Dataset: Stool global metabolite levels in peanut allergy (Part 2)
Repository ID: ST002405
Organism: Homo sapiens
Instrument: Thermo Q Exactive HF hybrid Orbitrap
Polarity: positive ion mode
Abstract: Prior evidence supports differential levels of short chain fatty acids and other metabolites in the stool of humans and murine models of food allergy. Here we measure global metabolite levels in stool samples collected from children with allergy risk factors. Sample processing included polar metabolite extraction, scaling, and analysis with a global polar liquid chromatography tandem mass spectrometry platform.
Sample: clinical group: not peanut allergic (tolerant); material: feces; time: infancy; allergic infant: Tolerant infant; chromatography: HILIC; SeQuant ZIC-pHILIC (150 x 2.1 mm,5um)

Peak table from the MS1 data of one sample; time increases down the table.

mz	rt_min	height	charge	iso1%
393.1882	6.52	3.9e5	-	-
171.1495	6.52	3.7e5	-	-
312.1930	6.52	2.9e5	-	-
184.0611	6.52	2.3e5	-	-
146.1178	6.52	2.1e5	-	-
192.0654	6.52	1.7e5	-	-
173.0810	6.52	1.5e5	-	-
217.0827	6.52	1.4e5	-	-
105.0429	6.52	1.1e5	-	-
227.1034	6.52	1.1e5	-	-
275.0762	6.52	1.0e5	-	-
324.1932	6.54	2.6e5	-	-
255.1439	6.54	2.5e5	-	-
90.0556	6.54	2.1e5	-	-
113.0602	6.54	2.0e5	-	-
248.1504	6.54	1.3e5	-	-
168.0327	6.54	1.0e5	-	-
110.0604	6.54	1.0e5	-	-
228.0856	6.54	1.0e5	-	-
393.1848	6.57	3.3e5	-	-
617.1946	6.57	2.6e5	1	27
213.0875	6.57	2.5e5	-	-
255.1460	6.57	2.2e5	-	-
240.0967	6.57	2.0e5	-	-
386.2089	6.57	1.9e5	-	-
217.1224	6.57	1.9e5	-	-
180.1022	6.57	1.5e5	-	-
112.0398	6.57	1.5e5	-	-
291.1565	6.57	1.3e5	-	-
248.1481	6.57	1.2e5	-	-
142.0503	6.57	1.2e5	-	-
275.0741	6.57	1.2e5	-	-
264.0969	6.57	1.1e5	-	-
264.0990	6.57	9.9e4	-	-
225.1242	6.57	9.8e4	-	-
506.3002	6.59	2.5e5	-	-
131.0707	6.59	2.4e5	-	-
132.1024	6.59	2.1e5	-	-
147.0848	6.59	2.0e5	-	-
386.2131	6.59	2.0e5	-	-
